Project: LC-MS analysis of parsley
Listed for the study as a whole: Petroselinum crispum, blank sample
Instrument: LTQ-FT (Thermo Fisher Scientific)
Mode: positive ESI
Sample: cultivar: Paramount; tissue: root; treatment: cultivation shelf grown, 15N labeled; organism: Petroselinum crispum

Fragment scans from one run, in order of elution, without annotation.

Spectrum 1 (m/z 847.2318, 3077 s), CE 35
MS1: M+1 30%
No. | m/z | intensidade
1 | 271.1692 | 718
2 | 433.0936 | 90
3 | 475.1611 | 28
4 | 519.1542 | 999
5 | 545.2649 | 66
6 | 561.2083 | 23
7 | 563.1849 | 193
8 | 581.3044 | 207
9 | 599.3911 | 37
10 | 667.3591 | 21
11 | 793.2409 | 45
12 | 811.2670 | 201
13 | 828.3212 | 49
14 | 829.3062 | 609

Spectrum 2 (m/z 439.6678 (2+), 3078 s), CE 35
No. | m/z | intensidade
1 | 181.0865 | 61
2 | 310.0961 | 45
3 | 311.1971 | 340
4 | 322.2447 | 50
5 | 365.1634 | 999
6 | 365.8014 | 173
7 | 374.1878 | 537
8 | 401.0448 | 407
9 | 401.7889 | 73
10 | 419.2757 | 66
11 | 430.1568 | 375
12 | 430.7904 | 84
13 | 549.2481 | 66
14 | 566.5857 | 60
15 | 567.2980 | 264
16 | 568.3443 | 69
17 | 729.3601 | 53
18 | 747.2537 | 79

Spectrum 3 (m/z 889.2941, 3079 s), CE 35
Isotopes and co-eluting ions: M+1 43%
No. | m/z | intensidade
1 | 413.3242 | 363
2 | 519.5298 | 256
3 | 549.2222 | 363
4 | 620.2768 | 299
5 | 659.2326 | 341
6 | 687.7787 | 235
7 | 688.4590 | 363
8 | 697.4990 | 445
9 | 728.3525 | 363
10 | 743.5313 | 299
11 | 759.4172 | 516
12 | 842.1683 | 411
13 | 847.0015 | 449
14 | 853.3806 | 320
15 | 858.5020 | 342
16 | 861.1854 | 556
17 | 867.0695 | 513
18 | 871.8790 | 999

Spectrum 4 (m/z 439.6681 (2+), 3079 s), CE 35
No. | m/z | intensidade
1 | 181.0300 | 64
2 | 310.4390 | 56
3 | 311.1110 | 361
4 | 322.1095 | 46
5 | 364.7489 | 130
6 | 365.3615 | 999
7 | 374.2586 | 548
8 | 401.0441 | 412
9 | 401.7737 | 127
10 | 419.2912 | 60
11 | 430.1658 | 429
12 | 430.8433 | 123
13 | 549.3078 | 70
14 | 566.7192 | 70
15 | 567.3475 | 209
16 | 568.2808 | 75
17 | 729.3431 | 62
18 | 747.2424 | 68

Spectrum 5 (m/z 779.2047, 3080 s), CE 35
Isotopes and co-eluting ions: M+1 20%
No. | m/z | intensidade
1 | 271.0612 | 966
2 | 272.1174 | 36
3 | 433.0894 | 58
4 | 475.1801 | 40
5 | 519.1815 | 999
6 | 530.4781 | 30
7 | 531.3243 | 71
8 | 760.3109 | 39
9 | 761.3118 | 38

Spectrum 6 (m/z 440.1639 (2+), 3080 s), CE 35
No. | m/z | intensidade
1 | 146.9297 | 39
2 | 277.1366 | 26
3 | 311.1367 | 43
4 | 366.4037 | 445
5 | 367.4053 | 59
6 | 375.1425 | 112
7 | 375.9373 | 86
8 | 402.3884 | 76
9 | 408.4845 | 34
10 | 422.5799 | 21
11 | 423.4144 | 36
12 | 431.5697 | 999
13 | 432.2807 | 73
14 | 569.2835 | 32
15 | 585.3660 | 46
16 | 586.3564 | 57

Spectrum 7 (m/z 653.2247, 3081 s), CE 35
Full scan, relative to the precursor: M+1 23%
No. | m/z | intensidade
1 | 271.0690 | 999
2 | 272.1309 | 663
3 | 273.1884 | 302
4 | 311.1167 | 56
5 | 313.1379 | 56
6 | 323.3053 | 40
7 | 325.2599 | 45
8 | 341.3116 | 49
9 | 434.1434 | 33
10 | 519.1802 | 185
11 | 520.1805 | 546
12 | 521.1982 | 611
13 | 523.4505 | 45
14 | 566.5004 | 34
15 | 567.1888 | 73
16 | 623.1901 | 52
17 | 634.6291 | 41
18 | 635.3712 | 73

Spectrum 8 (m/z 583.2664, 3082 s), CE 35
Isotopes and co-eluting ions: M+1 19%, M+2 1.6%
No. | m/z | intensidade
1 | 435.2501 | 24
2 | 453.2406 | 23
3 | 505.3747 | 80
4 | 522.1463 | 31
5 | 523.3272 | 579
6 | 537.2846 | 25
7 | 547.3541 | 65
8 | 565.3473 | 999
9 | 566.3106 | 43

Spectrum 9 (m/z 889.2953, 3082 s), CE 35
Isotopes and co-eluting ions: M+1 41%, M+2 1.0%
No. | m/z | intensidade
1 | 272.0757 | 488
2 | 560.3927 | 302
3 | 579.1728 | 325
4 | 583.8502 | 256
5 | 646.8771 | 719
6 | 694.4941 | 232
7 | 742.3723 | 302
8 | 747.3052 | 348
9 | 760.1786 | 579
10 | 794.6237 | 371
11 | 803.2109 | 258
12 | 810.2532 | 372
13 | 828.2131 | 534
14 | 842.3200 | 511
15 | 853.3141 | 349
16 | 856.7815 | 999
17 | 871.3510 | 558
18 | 872.3249 | 468

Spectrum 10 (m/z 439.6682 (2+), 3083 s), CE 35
No. | m/z | intensidade
1 | 181.0439 | 50
2 | 310.0165 | 40
3 | 311.1379 | 318
4 | 322.2695 | 47
5 | 365.2387 | 999
6 | 374.0739 | 377
7 | 374.8472 | 109
8 | 401.0543 | 482
9 | 401.8309 | 70
10 | 417.3598 | 68
11 | 419.2955 | 66
12 | 430.3090 | 456
13 | 549.1768 | 66
14 | 566.4946 | 46
15 | 567.3112 | 238
16 | 568.3668 | 46
17 | 729.3271 | 68
18 | 747.3322 | 73

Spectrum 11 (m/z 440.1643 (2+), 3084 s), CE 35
No. | m/z | intensidade
1 | 181.1417 | 40
2 | 301.1535 | 49
3 | 311.1974 | 120
4 | 312.1932 | 45
5 | 314.2881 | 39
6 | 323.1544 | 45
7 | 357.0609 | 34
8 | 366.0017 | 999
9 | 375.0815 | 388
10 | 388.2337 | 34
11 | 402.0976 | 233
12 | 408.3233 | 40
13 | 421.2464 | 44
14 | 422.2030 | 46
15 | 431.1848 | 513
16 | 567.3067 | 45
17 | 568.5364 | 52
18 | 569.4222 | 70

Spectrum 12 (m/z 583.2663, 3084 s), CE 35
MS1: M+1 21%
No. | m/z | intensidade
1 | 435.3252 | 20
2 | 505.4032 | 80
3 | 523.2964 | 613
4 | 537.4350 | 37
5 | 547.2249 | 65
6 | 565.3058 | 999
7 | 566.4525 | 42

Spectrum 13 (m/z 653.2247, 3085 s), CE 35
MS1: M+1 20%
No. | m/z | intensidade
1 | 271.0684 | 999
2 | 272.0986 | 805
3 | 273.1309 | 305
4 | 311.3024 | 36
5 | 313.1627 | 36
6 | 341.2622 | 67
7 | 404.2468 | 48
8 | 433.4161 | 44
9 | 434.2729 | 69
10 | 435.2483 | 55
11 | 519.1275 | 219
12 | 520.1741 | 797
13 | 521.1308 | 547
14 | 566.0687 | 77
15 | 567.1613 | 66
16 | 623.2831 | 48
17 | 634.3057 | 38
18 | 635.3084 | 56

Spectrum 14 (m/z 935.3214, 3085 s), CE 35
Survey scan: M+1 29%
No. | m/z | intensidade
1 | 271.0892 | 999
2 | 313.3563 | 107
3 | 415.5050 | 70
4 | 421.2439 | 150
5 | 433.1205 | 613
6 | 461.4564 | 103
7 | 588.1468 | 71
8 | 706.2111 | 103
9 | 709.2849 | 66
10 | 727.3834 | 276
11 | 755.0416 | 66
12 | 764.6796 | 138
13 | 773.1839 | 452
14 | 869.1036 | 75
15 | 889.3085 | 428
16 | 891.5758 | 99
17 | 893.0252 | 112
18 | 917.4008 | 215

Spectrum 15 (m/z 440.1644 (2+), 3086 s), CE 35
No. | m/z | intensidade
1 | 130.9781 | 43
2 | 146.9504 | 40
3 | 181.0664 | 48
4 | 311.1168 | 140
5 | 322.4140 | 34
6 | 328.2529 | 33
7 | 365.9851 | 999
8 | 366.7184 | 38
9 | 374.8611 | 313
10 | 393.1095 | 34
11 | 401.9481 | 284
12 | 417.8167 | 89
13 | 420.4489 | 34
14 | 421.6283 | 46
15 | 431.0755 | 680
16 | 568.2435 | 67
17 | 569.3325 | 48
18 | 585.1696 | 65

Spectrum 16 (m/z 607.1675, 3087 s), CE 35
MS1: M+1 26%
No. | m/z | intensidade
1 | 271.0828 | 999
2 | 403.2457 | 31
3 | 475.1222 | 747

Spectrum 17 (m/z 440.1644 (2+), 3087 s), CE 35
No. | m/z | intensidade
1 | 146.9901 | 39
2 | 277.1875 | 27
3 | 311.0906 | 49
4 | 366.2737 | 445
5 | 375.0533 | 116
6 | 375.7965 | 21
7 | 402.2538 | 55
8 | 408.1464 | 30
9 | 418.3334 | 24
10 | 421.9380 | 25
11 | 431.1897 | 999
12 | 455.3382 | 21
13 | 569.3758 | 30
14 | 585.1958 | 101

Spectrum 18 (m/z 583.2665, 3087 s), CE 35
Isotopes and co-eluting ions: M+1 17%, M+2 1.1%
No. | m/z | intensidade
1 | 255.0472 | 20
2 | 435.3326 | 23
3 | 453.3350 | 20
4 | 495.3754 | 20
5 | 505.3469 | 73
6 | 522.4592 | 56
7 | 523.3629 | 579
8 | 524.4803 | 20
9 | 537.3843 | 33
10 | 547.2988 | 72
11 | 565.3358 | 999
12 | 566.4136 | 51

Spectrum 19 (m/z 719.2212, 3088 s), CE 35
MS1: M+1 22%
No. | m/z | intensidade
1 | 271.0697 | 999
2 | 433.0948 | 503
3 | 557.2495 | 83
4 | 700.2583 | 51
5 | 701.3348 | 22

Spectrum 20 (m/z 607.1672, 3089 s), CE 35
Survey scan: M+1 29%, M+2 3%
No. | m/z | intensidade
1 | 271.0753 | 999
2 | 403.1365 | 30
3 | 475.1152 | 756

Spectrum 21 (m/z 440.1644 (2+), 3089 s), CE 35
No. | m/z | intensidade
1 | 311.0406 | 156
2 | 312.2700 | 54
3 | 323.2505 | 56
4 | 352.4037 | 47
5 | 365.9127 | 999
6 | 374.5541 | 260
7 | 375.1924 | 201
8 | 401.9034 | 292
9 | 417.4469 | 60
10 | 418.0598 | 267
11 | 421.4477 | 47
12 | 422.3520 | 62
13 | 431.0275 | 906
14 | 550.1707 | 55
15 | 567.4901 | 98
16 | 568.3771 | 80
17 | 569.3250 | 47
18 | 585.2498 | 83

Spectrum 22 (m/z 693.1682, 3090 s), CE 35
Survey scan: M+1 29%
No. | m/z | intensidade
1 | 271.0648 | 999
2 | 433.1094 | 34
3 | 445.1860 | 35
4 | 475.1731 | 25
5 | 519.1395 | 362
6 | 607.1816 | 159
7 | 649.3128 | 32
8 | 674.2528 | 54
9 | 675.1757 | 45

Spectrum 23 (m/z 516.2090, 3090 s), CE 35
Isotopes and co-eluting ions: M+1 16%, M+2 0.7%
No. | m/z | intensidade
1 | 205.1421 | 999
2 | 345.3257 | 166
3 | 360.3036 | 145
4 | 378.0935 | 310
5 | 426.2704 | 145
6 | 435.3231 | 228
7 | 438.2029 | 155
8 | 449.7952 | 166
9 | 451.3188 | 320
10 | 452.8997 | 342
11 | 474.2348 | 178
12 | 488.3322 | 279
13 | 497.3311 | 486
14 | 498.2546 | 907
15 | 499.0451 | 207
16 | 500.6611 | 155
17 | 502.4607 | 238
18 | 507.2847 | 310

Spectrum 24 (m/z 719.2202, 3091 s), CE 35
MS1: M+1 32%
No. | m/z | intensidade
1 | 271.0954 | 999
2 | 433.0687 | 565
3 | 557.2687 | 78
4 | 700.3152 | 30
5 | 701.2289 | 25

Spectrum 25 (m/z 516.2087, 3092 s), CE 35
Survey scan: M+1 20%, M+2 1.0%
No. | m/z | intensidade
1 | 205.1666 | 999
2 | 259.2162 | 89
3 | 311.0696 | 144
4 | 333.0660 | 135
5 | 336.2315 | 179
6 | 336.9767 | 126
7 | 372.1887 | 90
8 | 393.2717 | 72
9 | 414.3029 | 117
10 | 434.8207 | 226
11 | 445.4755 | 99
12 | 451.2709 | 465
13 | 453.1495 | 215
14 | 453.9589 | 125
15 | 465.7368 | 129
16 | 497.3934 | 108
17 | 498.2275 | 587
18 | 507.0107 | 277

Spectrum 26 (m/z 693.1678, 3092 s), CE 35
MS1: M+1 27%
No. | m/z | intensidade
1 | 271.0787 | 999
2 | 433.2704 | 29
3 | 445.1544 | 31
4 | 475.1796 | 25
5 | 501.1304 | 30
6 | 519.1251 | 378
7 | 607.2003 | 175
8 | 649.1569 | 29
9 | 674.2303 | 69
10 | 675.2602 | 57

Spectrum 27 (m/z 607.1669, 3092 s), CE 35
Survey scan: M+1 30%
No. | m/z | intensidade
1 | 271.1412 | 999
2 | 272.1827 | 403
3 | 403.1712 | 40
4 | 475.1544 | 684
5 | 476.1213 | 471

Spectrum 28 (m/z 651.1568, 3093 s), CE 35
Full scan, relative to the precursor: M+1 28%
No. | m/z | intensidade
1 | 271.0968 | 999
2 | 272.1272 | 213
3 | 403.2002 | 26
4 | 433.0750 | 40
5 | 434.2122 | 21
6 | 475.1721 | 33
7 | 519.1484 | 625
8 | 520.1273 | 274
9 | 565.1359 | 71
10 | 566.2659 | 23

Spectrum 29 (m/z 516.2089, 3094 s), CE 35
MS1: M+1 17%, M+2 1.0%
No. | m/z | intensidade
1 | 204.9525 | 811
2 | 217.0169 | 142
3 | 268.3109 | 165
4 | 326.2140 | 200
5 | 335.0248 | 212
6 | 343.1801 | 294
7 | 369.1468 | 141
8 | 383.0751 | 142
9 | 442.1578 | 462
10 | 450.9894 | 382
11 | 472.3513 | 165
12 | 474.4911 | 165
13 | 480.3400 | 177
14 | 494.4000 | 169
15 | 497.2638 | 260
16 | 498.3358 | 999
17 | 499.2823 | 141
18 | 506.9705 | 364

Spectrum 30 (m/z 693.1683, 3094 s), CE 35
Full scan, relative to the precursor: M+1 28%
No. | m/z | intensidade
1 | 271.0707 | 999
2 | 433.1620 | 25
3 | 445.2695 | 24
4 | 475.0956 | 30
5 | 519.2206 | 376
6 | 607.1593 | 170
7 | 649.2550 | 30
8 | 674.1754 | 50
9 | 675.2094 | 55

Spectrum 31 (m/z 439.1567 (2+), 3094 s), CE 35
No. | m/z | intensidade
1 | 131.0117 | 31
2 | 310.2171 | 45
3 | 311.1179 | 150
4 | 352.2847 | 48
5 | 365.0863 | 556
6 | 374.0039 | 360
7 | 379.2231 | 93
8 | 400.4212 | 112
9 | 401.2294 | 293
10 | 408.2246 | 42
11 | 417.0981 | 618
12 | 421.3014 | 49
13 | 430.0995 | 999
14 | 566.4210 | 32
15 | 567.2806 | 124
16 | 568.2863 | 38
17 | 729.3163 | 29
18 | 747.2499 | 45

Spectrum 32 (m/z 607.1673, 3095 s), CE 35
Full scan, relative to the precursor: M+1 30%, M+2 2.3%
No. | m/z | intensidade
1 | 271.1068 | 999
2 | 272.1809 | 415
3 | 403.1920 | 31
4 | 475.1458 | 651
5 | 476.2187 | 460

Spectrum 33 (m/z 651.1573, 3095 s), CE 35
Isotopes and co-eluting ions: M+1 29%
No. | m/z | intensidade
1 | 271.0742 | 999
2 | 272.1433 | 259
3 | 403.2733 | 27
4 | 433.1382 | 42
5 | 475.1606 | 32
6 | 519.1262 | 631
7 | 520.1497 | 261
8 | 565.1194 | 74
9 | 566.1774 | 26

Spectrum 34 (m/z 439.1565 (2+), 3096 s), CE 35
No. | m/z | intensidade
1 | 310.1138 | 34
2 | 311.1711 | 109
3 | 352.1706 | 63
4 | 365.1035 | 383
5 | 373.6082 | 93
6 | 374.2516 | 208
7 | 378.2986 | 39
8 | 379.3092 | 51
9 | 392.2538 | 46
10 | 400.5570 | 123
11 | 401.3062 | 213
12 | 417.1128 | 507
13 | 421.3436 | 29
14 | 430.1209 | 999
15 | 549.3857 | 31
16 | 567.2891 | 88
17 | 729.4930 | 31
18 | 747.3654 | 27

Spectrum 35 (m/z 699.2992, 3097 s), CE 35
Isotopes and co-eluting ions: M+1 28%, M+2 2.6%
No. | m/z | intensidade
1 | 271.1070 | 130
2 | 289.2832 | 135
3 | 317.2958 | 228
4 | 335.2946 | 225
5 | 353.2679 | 406
6 | 363.1646 | 438
7 | 371.3372 | 245
8 | 373.4052 | 275
9 | 405.3128 | 155
10 | 423.3466 | 143
11 | 447.2675 | 173
12 | 457.4165 | 176
13 | 501.3397 | 249
14 | 519.4986 | 440
15 | 551.3542 | 423
16 | 569.3301 | 325
17 | 680.3624 | 187
18 | 681.4731 | 999

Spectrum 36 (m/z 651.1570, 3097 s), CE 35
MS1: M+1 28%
No. | m/z | intensidade
1 | 271.1124 | 999
2 | 272.0991 | 207
3 | 433.1116 | 44
4 | 475.2529 | 29
5 | 519.1708 | 642
6 | 520.1772 | 247
7 | 565.1578 | 63
8 | 566.2112 | 30

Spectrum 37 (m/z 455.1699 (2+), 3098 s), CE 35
No. | m/z | intensidade
1 | 300.2286 | 78
2 | 311.0718 | 207
3 | 338.2857 | 122
4 | 365.1927 | 281
5 | 374.0569 | 478
6 | 381.1261 | 999
7 | 389.6346 | 93
8 | 390.2441 | 410
9 | 394.0570 | 41
10 | 407.2545 | 44
11 | 417.1486 | 274
12 | 430.3535 | 133
13 | 436.4928 | 51
14 | 437.3495 | 312
15 | 439.1256 | 447
16 | 446.1596 | 265
17 | 469.3501 | 48
18 | 599.4214 | 132

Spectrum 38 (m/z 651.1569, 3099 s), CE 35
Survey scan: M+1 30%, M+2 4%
No. | m/z | intensidade
1 | 271.0906 | 999
2 | 403.2767 | 25
3 | 433.1848 | 56
4 | 475.1772 | 32
5 | 519.1976 | 643
6 | 565.0540 | 55

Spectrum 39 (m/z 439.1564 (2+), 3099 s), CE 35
No. | m/z | intensidade
1 | 130.9174 | 22
2 | 310.1902 | 28
3 | 311.1241 | 72
4 | 322.1078 | 23
5 | 352.1023 | 48
6 | 365.1133 | 306
7 | 374.0686 | 309
8 | 379.2891 | 30
9 | 392.1957 | 36
10 | 400.9915 | 214
11 | 417.1076 | 301
12 | 421.4184 | 23
13 | 430.1139 | 999
14 | 431.0071 | 21
15 | 549.3165 | 33
16 | 567.2781 | 77
17 | 729.3495 | 31
18 | 747.3127 | 27

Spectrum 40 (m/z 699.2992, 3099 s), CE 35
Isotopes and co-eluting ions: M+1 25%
No. | m/z | intensidade
1 | 289.2558 | 147
2 | 317.1984 | 233
3 | 335.3568 | 203
4 | 353.2452 | 350
5 | 363.2274 | 477
6 | 371.2296 | 247
7 | 373.2869 | 267
8 | 405.3516 | 161
9 | 447.2448 | 202
10 | 501.3633 | 268
11 | 519.4277 | 512
12 | 535.4453 | 150
13 | 551.3741 | 345
14 | 553.3990 | 123
15 | 569.3870 | 311
16 | 655.5170 | 124
17 | 680.3334 | 239
18 | 681.3673 | 999

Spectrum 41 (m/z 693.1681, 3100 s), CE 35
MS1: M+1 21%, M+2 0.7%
No. | m/z | intensidade
1 | 271.0819 | 102
2 | 272.1475 | 65
3 | 299.1501 | 69
4 | 315.1413 | 999
5 | 477.2742 | 43
6 | 519.2184 | 54
7 | 520.1691 | 57
8 | 563.2181 | 437
9 | 608.1467 | 26
10 | 609.1865 | 88
11 | 651.2810 | 27
12 | 677.2200 | 26

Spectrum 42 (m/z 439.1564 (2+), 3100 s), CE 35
No. | m/z | intensidade
1 | 147.0389 | 29
2 | 311.1327 | 48
3 | 323.0901 | 27
4 | 361.2522 | 26
5 | 366.0788 | 445
6 | 366.7827 | 92
7 | 374.5675 | 66
8 | 375.1859 | 173
9 | 375.8058 | 38
10 | 393.1936 | 24
11 | 402.0716 | 122
12 | 408.0755 | 32
13 | 417.9746 | 93
14 | 431.0883 | 999
15 | 431.7978 | 72
16 | 569.2659 | 36
17 | 585.1541 | 70
18 | 727.2979 | 26

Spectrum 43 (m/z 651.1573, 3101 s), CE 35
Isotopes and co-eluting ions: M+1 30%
No. | m/z | intensidade
1 | 271.1191 | 999
2 | 403.2192 | 21
3 | 433.2310 | 51
4 | 475.2209 | 34
5 | 519.1588 | 641
6 | 565.0375 | 63

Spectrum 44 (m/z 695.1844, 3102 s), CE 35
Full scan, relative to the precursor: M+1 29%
No. | m/z | intensidade
1 | 271.1828 | 37
2 | 272.1937 | 35
3 | 299.1300 | 71
4 | 315.1331 | 999
5 | 477.1733 | 65
6 | 519.1773 | 50
7 | 545.2788 | 21
8 | 563.1457 | 459
9 | 608.4285 | 24
10 | 609.1799 | 79

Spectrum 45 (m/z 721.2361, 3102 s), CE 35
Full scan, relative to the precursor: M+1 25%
No. | m/z | intensidade
1 | 271.0642 | 999
2 | 272.1262 | 48
3 | 433.0989 | 451
4 | 434.2215 | 38
5 | 559.1924 | 78

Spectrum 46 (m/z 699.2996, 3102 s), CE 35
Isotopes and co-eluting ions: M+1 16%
No. | m/z | intensidade
1 | 316.1796 | 173
2 | 317.1511 | 215
3 | 335.3510 | 281
4 | 353.1372 | 324
5 | 363.0861 | 420
6 | 371.3135 | 285
7 | 373.3296 | 190
8 | 405.3245 | 152
9 | 423.2909 | 145
10 | 447.3152 | 151
11 | 457.3557 | 138
12 | 501.3536 | 271
13 | 519.3937 | 333
14 | 551.3954 | 267
15 | 568.8810 | 131
16 | 569.5395 | 242
17 | 680.3813 | 211
18 | 681.3707 | 999

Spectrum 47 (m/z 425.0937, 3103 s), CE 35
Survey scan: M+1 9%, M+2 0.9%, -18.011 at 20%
No. | m/z | intensidade
1 | 209.9981 | 65
2 | 211.1360 | 113
3 | 246.8748 | 69
4 | 248.2832 | 78
5 | 269.1953 | 86
6 | 280.1644 | 69
7 | 303.1640 | 61
8 | 310.3518 | 125
9 | 319.3929 | 199
10 | 336.9731 | 60
11 | 342.2782 | 87
12 | 365.0775 | 108
13 | 396.2028 | 74
14 | 401.3061 | 86
15 | 406.4465 | 566
16 | 407.3592 | 999
17 | 415.4730 | 912
18 | 416.2916 | 94

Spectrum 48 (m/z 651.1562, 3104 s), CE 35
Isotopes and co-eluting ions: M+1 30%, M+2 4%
No. | m/z | intensidade
1 | 271.0777 | 999
2 | 403.1567 | 20
3 | 433.1971 | 53
4 | 475.2787 | 31
5 | 519.1224 | 640
6 | 565.1838 | 59

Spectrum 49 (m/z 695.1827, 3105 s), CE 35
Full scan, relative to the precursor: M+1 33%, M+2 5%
No. | m/z | intensidade
1 | 299.1331 | 58
2 | 300.1428 | 23
3 | 315.1409 | 999
4 | 316.1571 | 99
5 | 477.1628 | 45
6 | 519.2290 | 38
7 | 563.1337 | 435
8 | 564.2249 | 68
9 | 609.1346 | 94

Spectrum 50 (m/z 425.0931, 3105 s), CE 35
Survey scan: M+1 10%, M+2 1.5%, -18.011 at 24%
No. | m/z | intensidade
1 | 211.0537 | 79
2 | 231.0776 | 59
3 | 296.0728 | 59
4 | 350.0974 | 158
5 | 351.3489 | 166
6 | 352.9383 | 69
7 | 359.8630 | 110
8 | 365.0576 | 83
9 | 379.1381 | 203
10 | 380.0959 | 59
11 | 385.1850 | 90
12 | 387.4217 | 111
13 | 389.3893 | 86
14 | 393.1960 | 72
15 | 398.2287 | 62
16 | 405.9482 | 141
17 | 407.4016 | 999
18 | 416.2902 | 212

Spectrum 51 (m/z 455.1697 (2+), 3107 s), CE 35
No. | m/z | intensidade
1 | 338.1194 | 51
2 | 365.2498 | 23
3 | 374.0838 | 44
4 | 381.1234 | 212
5 | 390.0920 | 999
6 | 390.8747 | 42
7 | 417.0670 | 225
8 | 437.3336 | 37
9 | 439.1772 | 89
10 | 446.0946 | 56
11 | 649.3437 | 39

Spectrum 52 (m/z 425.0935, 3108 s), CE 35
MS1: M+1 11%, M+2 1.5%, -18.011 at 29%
No. | m/z | intensidade
1 | 249.2447 | 104
2 | 303.2035 | 185
3 | 317.2441 | 93
4 | 349.2677 | 75
5 | 351.1813 | 117
6 | 353.0497 | 191
7 | 365.2728 | 116
8 | 367.2235 | 145
9 | 369.4131 | 81
10 | 379.3482 | 273
11 | 381.8756 | 75
12 | 384.3250 | 93
13 | 392.3273 | 151
14 | 396.0393 | 87
15 | 406.2677 | 600
16 | 407.3511 | 999
17 | 409.2469 | 151
18 | 416.2097 | 364

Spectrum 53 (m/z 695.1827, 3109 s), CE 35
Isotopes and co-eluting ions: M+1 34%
No. | m/z | intensidade
1 | 299.1476 | 63
2 | 300.1320 | 22
3 | 315.1451 | 999
4 | 316.1689 | 80
5 | 477.1588 | 44
6 | 519.2115 | 39
7 | 563.1459 | 430
8 | 564.2322 | 59
9 | 609.1114 | 93

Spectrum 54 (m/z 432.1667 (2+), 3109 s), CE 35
No. | m/z | intensidade
1 | 130.9497 | 72
2 | 180.9657 | 43
3 | 277.2888 | 35
4 | 293.0118 | 153
5 | 311.1742 | 36
6 | 315.0420 | 72
7 | 329.1634 | 109
8 | 335.1679 | 40
9 | 349.2617 | 54
10 | 358.0221 | 818
11 | 366.9975 | 999
12 | 394.0267 | 278
13 | 422.7192 | 92
14 | 423.4567 | 78
15 | 553.4064 | 49
16 | 585.3176 | 127
17 | 587.3417 | 91
18 | 603.3297 | 57

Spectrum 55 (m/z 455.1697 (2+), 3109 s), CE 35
No. | m/z | intensidade
1 | 338.0308 | 55
2 | 374.1298 | 21
3 | 381.0688 | 223
4 | 390.1178 | 999
5 | 390.9190 | 46
6 | 417.1204 | 196
7 | 437.2841 | 44
8 | 438.7563 | 34
9 | 439.3572 | 29
10 | 446.0568 | 82
11 | 649.3575 | 34

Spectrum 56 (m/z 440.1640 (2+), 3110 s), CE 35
No. | m/z | intensidade
1 | 301.2843 | 268
2 | 310.3346 | 20
3 | 323.3228 | 147
4 | 366.3625 | 999
5 | 375.2749 | 990
6 | 402.3614 | 193
7 | 408.4344 | 21
8 | 431.2766 | 168
9 | 569.2231 | 32
10 | 601.2061 | 32

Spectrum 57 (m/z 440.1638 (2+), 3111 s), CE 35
No. | m/z | intensidade
1 | 285.1761 | 21
2 | 301.1361 | 301
3 | 310.1939 | 31
4 | 323.1607 | 172
5 | 337.1840 | 27
6 | 366.1584 | 999
7 | 366.8187 | 38
8 | 375.1513 | 933
9 | 375.8091 | 24
10 | 393.2742 | 22
11 | 402.2251 | 227
12 | 408.2112 | 23
13 | 431.3622 | 124
14 | 569.2230 | 58
15 | 571.2692 | 29
16 | 601.3366 | 51

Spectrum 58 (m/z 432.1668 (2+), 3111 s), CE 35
No. | m/z | intensidade
1 | 131.0349 | 56
2 | 181.0340 | 39
3 | 277.1544 | 45
4 | 293.0248 | 180
5 | 302.2295 | 31
6 | 311.1849 | 34
7 | 315.0807 | 86
8 | 329.2941 | 72
9 | 335.1681 | 30
10 | 349.3235 | 51
11 | 358.0358 | 784
12 | 367.0100 | 999
13 | 393.9696 | 277
14 | 423.0353 | 155
15 | 553.2056 | 51
16 | 585.3391 | 119
17 | 587.2654 | 70
18 | 603.3691 | 60

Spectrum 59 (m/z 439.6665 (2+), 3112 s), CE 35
No. | m/z | intensidade
1 | 300.9950 | 299
2 | 309.9200 | 28
3 | 311.2625 | 27
4 | 322.5376 | 92
5 | 323.2336 | 84
6 | 365.6309 | 586
7 | 366.2644 | 411
8 | 374.8082 | 999
9 | 401.4779 | 184
10 | 402.1877 | 88
11 | 421.4415 | 20
12 | 430.1684 | 194
13 | 430.9529 | 127
14 | 568.2609 | 28
15 | 569.3126 | 41
16 | 571.3419 | 24
17 | 601.2890 | 26

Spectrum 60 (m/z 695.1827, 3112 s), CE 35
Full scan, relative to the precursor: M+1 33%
No. | m/z | intensidade
1 | 299.1321 | 75
2 | 300.1333 | 75
3 | 301.1179 | 37
4 | 315.1451 | 953
5 | 316.1468 | 999
6 | 317.1682 | 311
7 | 477.1392 | 29
8 | 478.1134 | 55
9 | 520.1848 | 53
10 | 521.1897 | 29
11 | 563.1626 | 149
12 | 564.2142 | 582
13 | 565.1700 | 328
14 | 609.3580 | 26
15 | 610.1684 | 124
16 | 611.1783 | 69
17 | 652.1806 | 33
18 | 678.2883 | 20

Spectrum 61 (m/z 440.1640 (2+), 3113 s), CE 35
No. | m/z | intensidade
1 | 301.1524 | 307
2 | 310.1466 | 34
3 | 323.1391 | 160
4 | 366.1842 | 999
5 | 366.8156 | 22
6 | 375.1315 | 987
7 | 375.7499 | 29
8 | 402.1606 | 182
9 | 408.1328 | 21
10 | 431.1881 | 91
11 | 569.2695 | 46
12 | 571.3577 | 24
13 | 601.2814 | 44

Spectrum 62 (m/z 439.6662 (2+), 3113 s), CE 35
No. | m/z | intensidade
1 | 130.9617 | 20
2 | 300.9992 | 285
3 | 310.0464 | 25
4 | 323.0333 | 149
5 | 365.9798 | 999
6 | 374.8773 | 906
7 | 401.5579 | 83
8 | 402.2276 | 106
9 | 430.3953 | 141
10 | 431.2385 | 35
11 | 569.1778 | 30
12 | 601.3150 | 40

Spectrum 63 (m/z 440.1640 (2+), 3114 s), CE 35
No. | m/z | intensidade
1 | 301.3625 | 244
2 | 310.2902 | 22
3 | 323.3868 | 128
4 | 337.3904 | 21
5 | 366.4107 | 960
6 | 367.3363 | 38
7 | 375.3149 | 999
8 | 376.2577 | 35
9 | 402.1994 | 116
10 | 402.8998 | 61
11 | 431.3407 | 81
12 | 569.2618 | 24
13 | 601.2216 | 27

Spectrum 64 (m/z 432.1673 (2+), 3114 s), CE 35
No. | m/z | intensidade
1 | 130.9409 | 94
2 | 181.0223 | 70
3 | 293.0081 | 222
4 | 314.9235 | 106
5 | 329.1239 | 103
6 | 349.2493 | 69
7 | 357.5672 | 357
8 | 358.2443 | 777
9 | 366.5671 | 438
10 | 367.1778 | 999
11 | 393.5915 | 174
12 | 394.2271 | 292
13 | 422.6120 | 88
14 | 423.2669 | 160
15 | 553.3762 | 75
16 | 585.3289 | 154
17 | 587.3109 | 95
18 | 603.4671 | 76

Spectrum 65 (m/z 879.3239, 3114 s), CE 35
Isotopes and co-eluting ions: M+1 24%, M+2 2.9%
No. | m/z | intensidade
1 | 567.3652 | 21
2 | 568.4235 | 34
3 | 600.3236 | 67
4 | 601.3176 | 325
5 | 618.5605 | 191
6 | 619.4258 | 567
7 | 673.2477 | 30
8 | 713.4670 | 63
9 | 730.4139 | 269
10 | 731.3356 | 867
11 | 748.3149 | 307
12 | 749.3238 | 999
13 | 803.4175 | 26
14 | 834.4278 | 39
15 | 843.4492 | 54
16 | 860.4257 | 160
17 | 861.3812 | 469

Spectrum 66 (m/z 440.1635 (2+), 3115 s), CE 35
No. | m/z | intensidade
1 | 301.1499 | 289
2 | 310.0850 | 27
3 | 323.1414 | 137
4 | 337.0945 | 22
5 | 366.1790 | 999
6 | 375.1163 | 904
7 | 375.7648 | 26
8 | 402.1737 | 196
9 | 431.2090 | 74
10 | 569.2120 | 62
11 | 571.3174 | 32
12 | 601.1561 | 48
13 | 619.4578 | 26

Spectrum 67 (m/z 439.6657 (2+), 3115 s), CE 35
No. | m/z | intensidade
1 | 301.0744 | 292
2 | 310.1191 | 21
3 | 322.9827 | 190
4 | 366.0190 | 999
5 | 374.9460 | 851
6 | 401.6190 | 70
7 | 402.2982 | 133
8 | 430.4842 | 69
9 | 431.2136 | 42
10 | 569.2455 | 39
11 | 571.3111 | 29
12 | 601.2137 | 41
13 | 619.3796 | 21

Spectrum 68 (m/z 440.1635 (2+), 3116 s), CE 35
No. | m/z | intensidade
1 | 301.3394 | 258
2 | 323.3517 | 131
3 | 366.4088 | 937
4 | 375.3040 | 999
5 | 402.3428 | 178
6 | 431.3012 | 63
7 | 569.2258 | 29
8 | 571.2549 | 22
9 | 601.2208 | 33

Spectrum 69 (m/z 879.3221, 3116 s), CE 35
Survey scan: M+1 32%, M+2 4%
No. | m/z | intensidade
1 | 600.4263 | 81
2 | 601.3462 | 329
3 | 618.3154 | 149
4 | 619.3420 | 657
5 | 620.3134 | 20
6 | 655.3461 | 27
7 | 673.3500 | 30
8 | 713.4977 | 62
9 | 730.4891 | 332
10 | 731.3939 | 891
11 | 748.4006 | 423
12 | 749.3310 | 999
13 | 802.8033 | 20
14 | 834.4321 | 24
15 | 843.4363 | 55
16 | 860.3958 | 155
17 | 861.4108 | 416

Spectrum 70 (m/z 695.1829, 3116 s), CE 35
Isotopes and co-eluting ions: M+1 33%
No. | m/z | intensidade
1 | 299.1201 | 53
2 | 300.1956 | 74
3 | 301.2054 | 33
4 | 315.1437 | 999
5 | 316.1206 | 965
6 | 317.1687 | 366
7 | 478.1591 | 54
8 | 479.1957 | 28
9 | 520.2143 | 54
10 | 521.3073 | 34
11 | 563.1670 | 145
12 | 564.1852 | 532
13 | 565.2103 | 423
14 | 609.4882 | 27
15 | 610.1917 | 111
16 | 611.2477 | 74
17 | 652.1707 | 28
18 | 679.3095 | 38

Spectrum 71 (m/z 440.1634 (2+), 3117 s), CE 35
No. | m/z | intensidade
1 | 301.3477 | 245
2 | 323.3492 | 133
3 | 366.4048 | 931
4 | 367.3142 | 25
5 | 375.3537 | 999
6 | 402.3496 | 181
7 | 431.3605 | 68
8 | 569.2086 | 33
9 | 601.2628 | 25

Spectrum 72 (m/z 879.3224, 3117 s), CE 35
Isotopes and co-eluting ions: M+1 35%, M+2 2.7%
No. | m/z | intensidade
1 | 600.5414 | 86
2 | 601.3712 | 286
3 | 618.5184 | 180
4 | 619.3636 | 555
5 | 655.3802 | 22
6 | 673.5243 | 21
7 | 713.5092 | 61
8 | 730.5157 | 312
9 | 731.3817 | 822
10 | 748.3218 | 322
11 | 749.3262 | 999
12 | 803.3865 | 25
13 | 842.5928 | 20
14 | 843.4088 | 61
15 | 860.4960 | 149
16 | 861.3900 | 375

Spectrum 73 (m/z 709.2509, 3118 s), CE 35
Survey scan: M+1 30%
No. | m/z | intensidade
1 | 207.1940 | 197
2 | 230.9014 | 114
3 | 270.9321 | 124
4 | 310.2769 | 243
5 | 322.1237 | 734
6 | 323.2584 | 176
7 | 325.0802 | 119
8 | 340.2155 | 217
9 | 369.1253 | 125
10 | 440.3553 | 446
11 | 556.9170 | 104
12 | 560.4998 | 118
13 | 577.1896 | 139
14 | 595.4861 | 203
15 | 665.3605 | 299
16 | 668.1453 | 119
17 | 690.3444 | 331
18 | 691.4495 | 999

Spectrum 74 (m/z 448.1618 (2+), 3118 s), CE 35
No. | m/z | intensidade
1 | 309.1187 | 53
2 | 311.2202 | 63
3 | 322.3153 | 30
4 | 331.0429 | 35
5 | 365.1752 | 90
6 | 374.0518 | 999
7 | 374.7152 | 23
8 | 383.0061 | 260
9 | 401.1655 | 57
10 | 410.0301 | 128
11 | 439.0625 | 849
12 | 567.3782 | 49
